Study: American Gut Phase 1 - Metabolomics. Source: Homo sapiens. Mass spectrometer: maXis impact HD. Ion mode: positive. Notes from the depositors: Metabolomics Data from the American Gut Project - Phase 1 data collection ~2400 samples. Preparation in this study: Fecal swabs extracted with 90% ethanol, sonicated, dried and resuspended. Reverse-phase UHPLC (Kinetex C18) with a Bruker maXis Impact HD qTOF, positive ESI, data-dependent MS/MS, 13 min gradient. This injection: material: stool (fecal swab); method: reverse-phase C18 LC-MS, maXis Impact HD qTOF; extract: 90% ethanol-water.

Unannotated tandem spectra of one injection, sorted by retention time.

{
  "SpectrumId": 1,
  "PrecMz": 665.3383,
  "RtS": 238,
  "peaks": [[665.3394, 100], [663.6878, 8], [663.3533, 15], [662.3591, 16], [661.4108, 9], [585.2742, 7], [510.5021, 8], [433.0966, 9], [347.1736, 9], [295.1572, 12], [272.9356, 8], [266.1771, 8], [237.1211, 8], [179.0885, 8], [170.8637, 7], [133.0853, 9], [94.0313, 9], [87.0449, 11]]
}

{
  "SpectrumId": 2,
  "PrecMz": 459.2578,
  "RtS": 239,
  "peaks": [[459.2582, 100], [449.7514, 3], [439.0940, 5], [325.0885, 3], [319.0630, 2], [300.0908, 2], [298.9059, 3], [275.1473, 3], [263.2013, 3], [244.9534, 2], [200.1343, 5], [199.1368, 10], [191.0430, 2], [133.0778, 3], [131.0040, 2], [91.0758, 2], [89.0619, 3], [87.0474, 2]]
}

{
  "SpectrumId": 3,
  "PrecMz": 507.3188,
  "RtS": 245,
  "peaks": [[505.2840, 6], [505.2592, 5], [504.2711, 13], [422.0337, 4], [358.8551, 4], [331.2108, 8], [287.1811, 4], [255.1516, 4], [237.0739, 5], [200.1405, 12], [199.1347, 100], [161.0586, 4], [133.0883, 7], [131.0854, 5], [111.0739, 4], [93.0692, 4], [89.0612, 7], [86.0987, 6]]
}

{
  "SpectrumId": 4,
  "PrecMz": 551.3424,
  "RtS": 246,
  "peaks": [[549.3101, 7], [548.3141, 27], [503.1179, 4], [345.0970, 4], [229.1436, 5], [221.1393, 4], [213.7890, 5], [206.0924, 4], [200.1440, 6], [200.1316, 5], [199.1342, 100], [177.1115, 10], [142.8536, 4], [133.0872, 9], [124.0772, 4], [113.0597, 5], [102.0733, 5], [87.0435, 5]]
}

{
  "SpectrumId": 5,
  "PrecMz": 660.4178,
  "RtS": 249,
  "peaks": [[660.4218, 100], [658.3952, 7], [643.3829, 15], [625.3844, 10], [317.2014, 15], [274.1733, 13], [273.1746, 14], [250.1036, 8], [230.1515, 18], [229.1443, 80], [199.1371, 9], [185.1222, 6], [177.1135, 20], [167.0218, 6], [136.9202, 7], [133.0869, 28], [131.0751, 8], [122.1062, 7]]
}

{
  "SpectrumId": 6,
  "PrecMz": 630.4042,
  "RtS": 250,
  "peaks": [[630.4050, 60], [624.1464, 3], [595.3724, 9], [585.0411, 3], [551.3468, 3], [265.1446, 4], [243.1491, 5], [239.0702, 3], [200.1364, 19], [199.1335, 100], [177.1122, 12], [166.0882, 4], [155.1024, 5], [134.0915, 5], [133.0873, 12], [124.0822, 4], [102.0687, 6], [89.0605, 11]]
}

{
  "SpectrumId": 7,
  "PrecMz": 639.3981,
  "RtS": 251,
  "peaks": [[637.3660, 16], [636.3660, 28], [635.3641, 9], [331.2070, 4], [277.9967, 4], [270.8403, 4], [243.1595, 6], [225.1508, 4], [221.1471, 4], [200.1355, 12], [199.1345, 100], [183.1395, 6], [177.1154, 4], [143.1588, 4], [133.0862, 13], [117.0903, 6], [109.1037, 4], [89.0610, 16]]
}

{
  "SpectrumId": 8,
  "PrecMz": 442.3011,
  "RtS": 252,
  "peaks": [[442.3039, 10], [427.2639, 3], [426.2728, 4], [425.2760, 33], [177.1111, 2], [144.1097, 11], [143.1075, 100], [133.0875, 7], [89.0590, 5]]
}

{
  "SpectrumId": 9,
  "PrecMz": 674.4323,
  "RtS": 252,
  "peaks": [[674.4371, 80], [657.4325, 6], [640.3978, 7], [639.3974, 17], [551.3228, 5], [463.2913, 6], [455.2588, 5], [221.1356, 6], [219.1286, 8], [215.1297, 5], [200.1377, 24], [199.1338, 100], [189.1053, 5], [177.1097, 5], [165.1158, 5], [133.0847, 10], [124.0807, 7], [89.0597, 14]]
}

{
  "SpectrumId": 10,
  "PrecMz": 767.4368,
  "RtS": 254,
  "peaks": [[767.4378, 100], [765.4435, 4], [764.4421, 4], [711.9420, 5], [671.2882, 6], [643.9388, 4], [583.1968, 5], [564.7189, 3], [558.1558, 6], [441.2105, 4], [336.0892, 4], [297.0517, 4], [253.0566, 4], [234.0469, 4], [200.1371, 8], [199.1289, 5], [168.9181, 4], [133.0865, 6]]
}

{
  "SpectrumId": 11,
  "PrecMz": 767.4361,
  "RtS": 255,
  "peaks": [[767.4411, 100], [765.4812, 3], [765.3859, 4], [764.4730, 7], [706.8848, 3], [645.4346, 3], [484.0782, 3], [471.2784, 3], [413.2396, 3], [333.1639, 3], [239.1607, 3], [200.1425, 8], [199.1377, 9], [146.0891, 2], [138.0911, 3], [117.0706, 3], [89.0575, 5], [87.0456, 3]]
}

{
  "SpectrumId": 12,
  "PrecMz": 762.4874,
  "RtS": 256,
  "peaks": [[762.4919, 48], [759.4163, 6], [687.4133, 7], [425.1423, 6], [419.2710, 6], [357.9601, 6], [339.2492, 9], [332.2110, 6], [276.1512, 6], [221.1408, 6], [200.1355, 19], [199.1321, 100], [197.1238, 8], [177.1146, 7], [163.1535, 8], [155.1035, 7], [133.0869, 14], [131.0704, 12]]
}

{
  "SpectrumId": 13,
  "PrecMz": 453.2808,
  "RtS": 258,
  "peaks": [[453.2815, 100], [451.2629, 10], [425.2444, 5], [409.1330, 5], [375.2520, 9], [370.0667, 5], [335.1275, 6], [282.0679, 6], [280.1531, 7], [215.1100, 5], [211.1427, 7], [209.1160, 5], [199.1351, 7], [199.0698, 6], [178.1154, 7], [115.0730, 6], [109.0976, 6], [99.0442, 5]]
}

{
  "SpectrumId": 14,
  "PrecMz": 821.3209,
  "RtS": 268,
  "peaks": [[821.3178, 100], [818.3800, 11], [817.3759, 10], [793.8140, 10], [582.6053, 9], [515.2794, 12], [482.6758, 10], [430.1201, 9], [293.1379, 8], [285.1804, 8], [268.1735, 9], [261.0526, 8], [233.1618, 10], [213.1545, 18], [188.1052, 9], [177.1269, 10], [134.0866, 8], [117.0678, 9]]
}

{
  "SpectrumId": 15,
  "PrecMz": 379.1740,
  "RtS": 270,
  "peaks": [[379.1754, 100], [367.9929, 4], [358.8543, 5], [321.1624, 5], [319.1546, 7], [309.8312, 4], [261.1500, 4], [241.1884, 4], [228.2032, 8], [199.1116, 4], [181.1559, 4], [178.0230, 4], [169.1262, 4], [155.1205, 4], [134.1032, 4], [122.1088, 4], [121.0991, 7], [93.0722, 5]]
}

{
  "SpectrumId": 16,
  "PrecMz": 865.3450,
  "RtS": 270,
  "peaks": [[865.3475, 100], [862.4416, 7], [830.8876, 9], [828.2333, 11], [798.0439, 7], [646.3062, 9], [627.2427, 10], [589.0696, 10], [499.1322, 7], [430.1197, 19], [300.9772, 7], [286.8986, 8], [281.1096, 7], [238.0826, 8], [237.0843, 8], [207.0896, 7], [193.0481, 20], [184.0170, 8]]
}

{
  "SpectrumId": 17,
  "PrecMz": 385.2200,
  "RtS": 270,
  "peaks": [[385.2205, 100], [383.2450, 7], [383.1741, 9], [325.2020, 5], [318.8638, 5], [316.1609, 16], [281.9734, 9], [274.9405, 5], [241.2035, 8], [218.0984, 12], [183.1408, 6]]
}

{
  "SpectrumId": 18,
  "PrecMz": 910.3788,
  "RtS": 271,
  "peaks": [[910.3776, 100], [908.5029, 15], [906.4183, 24], [905.3159, 22], [794.9349, 15], [702.7930, 16], [590.9479, 17], [578.2005, 16], [463.9783, 19], [417.2069, 18], [338.9968, 15], [306.2002, 18], [279.1410, 17], [269.0973, 16], [245.1512, 16], [177.1141, 18], [157.0998, 15], [149.0228, 20]]
}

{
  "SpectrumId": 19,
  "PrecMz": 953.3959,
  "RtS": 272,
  "peaks": [[953.3989, 100], [950.5162, 8], [949.4597, 11], [924.8461, 9], [894.2275, 8], [716.4036, 10], [672.6809, 8], [597.3647, 12], [591.2875, 10], [516.6229, 8], [496.7117, 8], [429.0541, 10], [415.2326, 8], [380.8825, 11], [316.0939, 8], [238.1522, 8], [215.0897, 8], [89.0605, 22]]
}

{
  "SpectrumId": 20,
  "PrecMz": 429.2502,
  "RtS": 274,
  "peaks": [[429.2477, 100], [427.2845, 7], [427.0975, 9], [422.7589, 9], [358.0918, 9], [353.4352, 9], [309.2002, 18], [275.0310, 8], [256.8138, 7], [232.0538, 7], [195.1374, 19], [157.9638, 10], [149.0078, 7], [141.0119, 8], [133.0670, 10], [122.0672, 9], [115.0440, 9], [89.0604, 9]]
}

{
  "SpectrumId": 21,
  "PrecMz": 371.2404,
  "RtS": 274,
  "peaks": [[371.2360, 100], [369.2089, 25], [355.0727, 8], [349.0006, 14], [329.1020, 7], [322.1133, 8], [298.9835, 7], [274.9268, 8], [264.0506, 8], [231.1261, 9], [203.0909, 9], [179.1041, 9], [177.1267, 15], [174.1108, 10], [168.0828, 11], [147.1182, 10], [145.1023, 7], [105.0736, 17]]
}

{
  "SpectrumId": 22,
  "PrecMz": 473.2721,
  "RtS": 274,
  "peaks": [[473.2701, 100], [471.2007, 16], [468.2442, 10], [425.2474, 8], [382.1582, 7], [373.1407, 7], [372.8847, 8], [369.1889, 7], [312.0918, 11], [311.1382, 7], [283.1015, 9], [262.9048, 10], [229.1024, 7], [179.1446, 8], [163.1143, 8], [149.1343, 8], [143.1087, 9], [81.0748, 9]]
}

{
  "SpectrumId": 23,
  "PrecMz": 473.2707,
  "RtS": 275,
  "peaks": [[473.2742, 100], [471.7531, 8], [471.2057, 11], [444.7298, 6], [429.3980, 10], [417.2896, 6], [353.1110, 9], [269.0908, 9], [231.1790, 10], [207.0556, 8], [186.9877, 10], [171.1362, 6], [169.1186, 9], [159.1145, 5], [118.0855, 9], [115.0851, 6], [111.1163, 9], [103.0399, 5]]
}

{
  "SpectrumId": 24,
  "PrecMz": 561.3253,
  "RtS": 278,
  "peaks": [[561.3261, 100], [558.3109, 7], [542.3952, 7], [475.0163, 7], [455.1686, 6], [368.6714, 7], [331.9383, 6], [269.1053, 6], [252.1273, 7], [237.0797, 6], [219.1238, 10], [199.1289, 16], [174.0864, 7], [158.1115, 7], [139.1046, 6], [133.0848, 10], [117.0914, 9], [89.0594, 14]]
}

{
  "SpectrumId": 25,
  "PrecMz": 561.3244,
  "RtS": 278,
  "peaks": [[561.3257, 100], [559.3879, 3], [558.4194, 4], [554.0094, 3], [545.3187, 3], [541.3939, 4], [503.3245, 4], [503.2041, 4], [265.1509, 5], [235.8170, 3], [221.1297, 5], [193.1221, 3], [188.1085, 3], [155.1022, 3], [133.0874, 8], [117.0937, 4], [116.8707, 3], [101.0684, 4]]
}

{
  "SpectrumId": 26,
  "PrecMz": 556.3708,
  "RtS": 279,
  "peaks": [[556.3737, 26], [554.2731, 8], [540.3453, 7], [539.3373, 9], [539.1202, 8], [538.8063, 6], [536.0167, 7], [498.1640, 7], [419.2193, 11], [412.1168, 8], [296.1311, 6], [254.1496, 6], [252.8957, 6], [232.1134, 7], [170.1286, 10], [169.1231, 100], [102.0689, 6], [89.0612, 8]]
}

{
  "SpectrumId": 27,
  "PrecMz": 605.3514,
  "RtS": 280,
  "peaks": [[605.3527, 100], [583.9969, 6], [395.2270, 4], [294.8139, 5], [222.1181, 5], [196.1430, 4], [190.1209, 7], [185.1280, 4], [183.1441, 10], [170.9665, 4], [166.0898, 9], [135.0852, 4], [124.0882, 7], [117.0736, 5], [98.0611, 6], [89.0565, 7], [83.0842, 5], [80.0556, 5]]
}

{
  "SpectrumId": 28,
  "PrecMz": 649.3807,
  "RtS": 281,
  "peaks": [[649.3809, 100], [646.3999, 5], [643.3384, 5], [613.3339, 6], [358.1924, 6], [335.2236, 8], [315.1920, 5], [313.9111, 5], [288.8889, 5], [285.8498, 8], [255.1162, 5], [237.1635, 5], [228.1476, 8], [187.1311, 7], [185.0336, 5], [170.1271, 5], [142.0929, 5], [89.0572, 8]]
}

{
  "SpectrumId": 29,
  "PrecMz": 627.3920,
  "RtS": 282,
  "peaks": [[625.0319, 27], [624.0331, 100], [607.3558, 10], [591.4943, 10], [387.3108, 10], [370.0231, 11], [359.2366, 15], [347.1670, 20], [332.9284, 10], [331.9580, 11], [327.9611, 10], [301.2040, 11], [292.9237, 10], [265.0349, 10], [203.1119, 10], [177.1139, 16], [169.1200, 11], [117.9962, 10]]
}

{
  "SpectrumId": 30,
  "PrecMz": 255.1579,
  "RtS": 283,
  "peaks": [[255.1582, 100], [239.1408, 6], [238.1140, 5], [236.9981, 6], [236.2360, 5], [195.1060, 5], [150.1388, 6], [139.1499, 6], [128.1147, 4], [109.1027, 6], [107.0867, 8], [84.9599, 6], [77.9999, 4]]
}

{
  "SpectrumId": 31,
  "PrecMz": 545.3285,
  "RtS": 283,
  "peaks": [[545.3259, 100], [543.3212, 13], [478.9959, 7], [477.0594, 10], [415.9171, 11], [402.2584, 7], [313.2282, 7], [308.1938, 7], [245.1552, 7], [237.1291, 9], [233.0673, 9], [227.1274, 7], [225.0489, 7], [198.1144, 8], [133.0272, 8], [132.9592, 8], [117.0890, 21], [89.0599, 15]]
}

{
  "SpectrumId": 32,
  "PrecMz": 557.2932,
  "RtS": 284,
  "peaks": [[557.2928, 100], [555.2976, 4], [554.3006, 5], [541.4058, 6], [489.0925, 4], [481.1312, 4], [425.3148, 6], [400.4378, 5], [306.0805, 4], [265.1618, 5], [252.8559, 5], [218.9310, 4], [189.1133, 5], [169.0082, 5], [141.1343, 4], [133.0832, 4], [132.0737, 6], [129.0712, 4]]
}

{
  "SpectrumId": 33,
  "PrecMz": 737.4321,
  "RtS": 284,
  "peaks": [[737.4307, 100], [734.9573, 8], [734.1948, 8], [733.4718, 11], [701.8752, 6], [691.8729, 6], [667.1901, 7], [611.7427, 10], [570.3033, 7], [481.2512, 6], [468.9477, 6], [235.1171, 6], [198.1443, 6], [186.1373, 6], [169.1284, 13], [133.0883, 11], [129.9705, 7], [95.0863, 6]]
}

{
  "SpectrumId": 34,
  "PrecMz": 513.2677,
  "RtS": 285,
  "peaks": [[513.2729, 100], [511.2523, 33], [511.2118, 12], [507.7535, 12], [491.1975, 11], [486.8017, 10], [359.2194, 11], [339.1635, 10], [313.1645, 9], [275.1176, 10], [242.1145, 10], [209.0078, 9], [204.9134, 9], [171.1457, 13], [171.0556, 10], [126.0714, 11], [85.0350, 12], [83.0856, 11]]
}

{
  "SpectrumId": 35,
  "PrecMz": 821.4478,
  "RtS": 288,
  "peaks": [[821.4561, 100], [819.3789, 8], [818.5043, 6], [817.4982, 11], [683.1735, 8], [610.3056, 6], [602.7332, 7], [599.5879, 7], [597.3077, 7], [522.9105, 6], [515.1261, 6], [465.2141, 6], [394.6962, 6], [369.1972, 6], [362.0723, 6], [269.2233, 7], [243.2059, 6], [99.0441, 8]]
}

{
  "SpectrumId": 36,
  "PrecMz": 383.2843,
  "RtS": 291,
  "peaks": [[365.2538, 14], [172.1428, 13], [171.1386, 100]]
}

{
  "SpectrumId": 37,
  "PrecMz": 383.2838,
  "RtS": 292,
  "peaks": [[365.2529, 11], [172.1415, 12], [171.1386, 100]]
}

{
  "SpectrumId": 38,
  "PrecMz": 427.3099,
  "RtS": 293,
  "peaks": [[409.2794, 14], [172.1426, 13], [171.1389, 100], [133.0861, 3]]
}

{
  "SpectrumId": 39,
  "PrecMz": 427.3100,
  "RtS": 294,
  "peaks": [[410.2798, 3], [409.2825, 12], [172.1414, 10], [171.1386, 100], [89.0610, 3]]
}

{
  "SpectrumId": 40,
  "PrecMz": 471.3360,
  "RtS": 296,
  "peaks": [[471.3376, 3], [454.3122, 5], [453.3074, 16], [172.1416, 11], [171.1385, 100], [133.0872, 3], [89.0605, 3]]
}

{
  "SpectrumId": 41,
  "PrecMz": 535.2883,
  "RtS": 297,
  "peaks": [[535.2897, 100], [533.2958, 47], [533.2331, 4], [532.2991, 2], [532.2349, 2], [516.2855, 2], [457.1883, 2], [439.2688, 5], [434.2736, 2], [431.2466, 2], [429.0245, 2], [412.1637, 2], [290.1623, 5], [266.0936, 2], [233.1557, 2], [195.0973, 2], [171.1426, 4], [155.0993, 2]]
}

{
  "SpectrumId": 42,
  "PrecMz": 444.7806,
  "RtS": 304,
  "peaks": [[436.2639, 4], [433.8147, 3], [429.1119, 2], [334.2032, 2], [251.1541, 3], [229.1425, 3], [210.1174, 2], [188.1041, 2], [187.1501, 2], [177.1118, 10], [174.0730, 3], [172.1413, 11], [171.1388, 100], [166.0900, 3], [133.0853, 5], [127.1129, 12], [124.0803, 3], [89.0615, 15]]
}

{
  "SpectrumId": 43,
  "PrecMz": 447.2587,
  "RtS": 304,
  "peaks": [[447.2587, 94], [445.2672, 3], [445.2378, 3], [445.1287, 3], [444.7498, 6], [444.2528, 6], [312.2153, 3], [221.1331, 4], [207.1322, 4], [189.0421, 4], [177.1115, 5], [173.1376, 3], [172.1422, 12], [171.1392, 100], [133.0855, 9], [124.0865, 3], [117.0901, 5], [89.0601, 21]]
}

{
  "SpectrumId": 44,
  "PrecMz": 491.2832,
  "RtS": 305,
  "peaks": [[491.2812, 100], [489.2596, 12], [488.7827, 10], [488.2727, 9], [475.1700, 7], [474.1557, 7], [473.1651, 7], [415.2256, 6], [413.2606, 7], [395.2395, 8], [384.3324, 6], [177.1181, 10], [171.1395, 96], [167.1493, 6], [133.0856, 12], [129.0765, 8], [122.0584, 6], [89.0608, 9]]
}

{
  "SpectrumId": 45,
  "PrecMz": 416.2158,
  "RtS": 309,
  "peaks": [[147.0658, 2], [135.0806, 17], [133.0683, 3], [120.0897, 12], [119.0863, 100], [107.0859, 3]]
}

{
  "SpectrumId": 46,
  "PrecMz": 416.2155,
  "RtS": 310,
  "peaks": [[416.2161, 3], [135.0813, 13], [133.0654, 3], [120.0893, 10], [119.0861, 100], [107.0868, 2]]
}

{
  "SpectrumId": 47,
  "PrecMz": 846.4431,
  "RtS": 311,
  "peaks": [[438.1977, 4], [437.1954, 45], [434.2383, 2], [433.2415, 13], [432.2371, 34], [417.2216, 3], [416.2163, 25], [415.2101, 100], [415.1411, 2], [295.1194, 2], [282.1461, 3], [281.1359, 16], [147.0648, 5], [136.0826, 3], [135.0806, 28], [129.0542, 3], [120.0895, 7], [119.0865, 68]]
}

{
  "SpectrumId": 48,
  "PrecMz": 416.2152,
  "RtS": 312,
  "peaks": [[281.1385, 5], [136.0846, 2], [135.0802, 14], [120.0895, 13], [119.0860, 100], [117.0725, 3], [107.0864, 3]]
}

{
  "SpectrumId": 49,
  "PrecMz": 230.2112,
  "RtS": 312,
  "peaks": [[230.2130, 100], [212.1960, 43], [203.2188, 21], [202.2180, 57], [202.1867, 5], [184.2074, 30], [174.0711, 4], [169.1304, 5], [163.1489, 8], [155.9753, 7], [89.0701, 10]]
}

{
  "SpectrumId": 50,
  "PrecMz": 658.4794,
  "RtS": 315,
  "peaks": [[658.4722, 9], [655.3290, 19], [655.2756, 8], [599.4444, 6], [595.3007, 8], [407.3091, 8], [367.2731, 8], [357.1455, 8], [343.1306, 10], [327.0045, 7], [309.2381, 10], [291.2148, 14], [243.2114, 6], [234.1736, 7], [233.1769, 31], [176.1343, 8], [175.1329, 53], [117.0919, 100]]
}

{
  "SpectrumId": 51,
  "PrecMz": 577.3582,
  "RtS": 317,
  "peaks": [[577.3597, 100], [575.3786, 17], [574.3288, 6], [559.3002, 4], [501.3050, 5], [499.2928, 5], [456.2585, 4], [441.2482, 4], [395.2546, 4], [231.1237, 4], [199.1496, 5], [185.1510, 5], [159.1199, 4], [153.0839, 6], [133.0904, 8], [119.0866, 4], [98.9843, 8], [87.0459, 9]]
}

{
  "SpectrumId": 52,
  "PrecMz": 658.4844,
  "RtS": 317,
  "peaks": [[656.4651, 20], [655.2905, 18], [596.2781, 13], [421.1964, 17], [349.2751, 18], [343.1254, 14], [291.2155, 35], [272.1749, 16], [269.2073, 22], [233.1744, 68], [185.1539, 56], [177.1131, 15], [175.1322, 90], [159.1361, 15], [119.1055, 13], [118.0941, 20], [117.0921, 100], [115.0766, 30]]
}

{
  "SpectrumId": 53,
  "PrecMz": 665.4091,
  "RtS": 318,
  "peaks": [[665.4051, 100], [663.4286, 14], [663.3626, 6], [662.4155, 12], [632.9034, 8], [406.2126, 5], [369.1496, 6], [368.1586, 6], [358.1552, 12], [357.1511, 45], [339.2470, 7], [335.1668, 16], [271.0065, 5], [227.2041, 6], [197.0257, 5], [161.8407, 6], [121.1022, 8], [89.0583, 5]]
}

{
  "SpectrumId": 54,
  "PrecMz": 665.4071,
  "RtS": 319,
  "peaks": [[665.4087, 100], [663.4211, 23], [663.3765, 23], [649.8940, 11], [605.2348, 10], [560.8104, 10], [357.1458, 74], [339.2442, 9], [335.1866, 12], [335.1610, 16], [282.8690, 13], [186.1569, 17], [167.1017, 9], [156.1141, 12], [135.1186, 9], [133.0835, 13], [125.0629, 9], [89.0613, 23]]
}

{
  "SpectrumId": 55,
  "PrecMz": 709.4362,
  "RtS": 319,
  "peaks": [[709.4334, 100], [707.4628, 19], [707.4154, 9], [706.4568, 16], [705.3903, 10], [670.3415, 13], [653.3074, 10], [627.3537, 14], [471.2290, 14], [462.2786, 8], [339.2513, 8], [220.1210, 9], [180.0913, 8], [163.1540, 8], [147.1013, 8], [141.0723, 8], [109.1091, 11], [89.0609, 14]]
}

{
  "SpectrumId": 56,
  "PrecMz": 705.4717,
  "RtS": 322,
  "peaks": [[703.4250, 21], [643.3059, 13], [554.0050, 8], [523.2879, 10], [415.2796, 10], [375.2914, 8], [358.2797, 43], [357.2781, 100], [357.1456, 12], [253.2151, 14], [229.1918, 12], [197.1297, 10], [181.1250, 10], [174.1393, 12], [169.1039, 11], [161.1352, 10], [149.1307, 9], [135.1145, 10]]
}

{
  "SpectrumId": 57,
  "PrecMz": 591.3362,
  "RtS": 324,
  "peaks": [[591.3365, 100], [589.3571, 14], [573.3755, 4], [573.3401, 4], [552.7540, 3], [533.2612, 4], [529.9322, 4], [457.9814, 5], [408.2232, 4], [355.0704, 4], [336.6787, 3], [289.2109, 6], [266.1669, 4], [199.1117, 4], [175.1498, 4], [161.1342, 4], [131.9823, 3], [115.0757, 4]]
}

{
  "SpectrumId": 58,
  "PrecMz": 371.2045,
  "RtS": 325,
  "peaks": [[371.2046, 100], [329.2076, 2], [328.2031, 2], [318.6718, 2], [301.2514, 3], [265.2111, 1], [228.1621, 1], [227.7910, 1], [185.0211, 1], [177.0152, 2], [167.9339, 1], [139.1090, 1], [133.0297, 2], [127.1105, 2], [121.0637, 2], [98.9773, 1], [95.0884, 2], [78.0411, 1]]
}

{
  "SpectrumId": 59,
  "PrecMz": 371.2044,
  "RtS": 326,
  "peaks": [[371.2038, 100], [351.9742, 2], [350.9633, 3], [339.0056, 2], [331.0145, 2], [289.1371, 1], [249.2237, 2], [249.1903, 1], [239.1943, 2], [239.1527, 2], [236.2467, 2], [211.1754, 3], [189.1604, 2], [177.1590, 2], [166.1277, 1], [163.1475, 2], [89.0597, 2], [85.1006, 1]]
}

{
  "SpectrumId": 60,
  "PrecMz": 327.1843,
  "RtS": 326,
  "peaks": [[317.1889, 86], [285.1575, 54], [267.2007, 63], [237.0967, 80], [228.0783, 91], [219.0957, 77], [207.1723, 66], [200.0409, 83], [195.0453, 89], [162.1384, 49], [133.0855, 94], [131.0906, 54], [131.0632, 100], [89.0575, 94], [85.1051, 74], [81.0697, 86]]
}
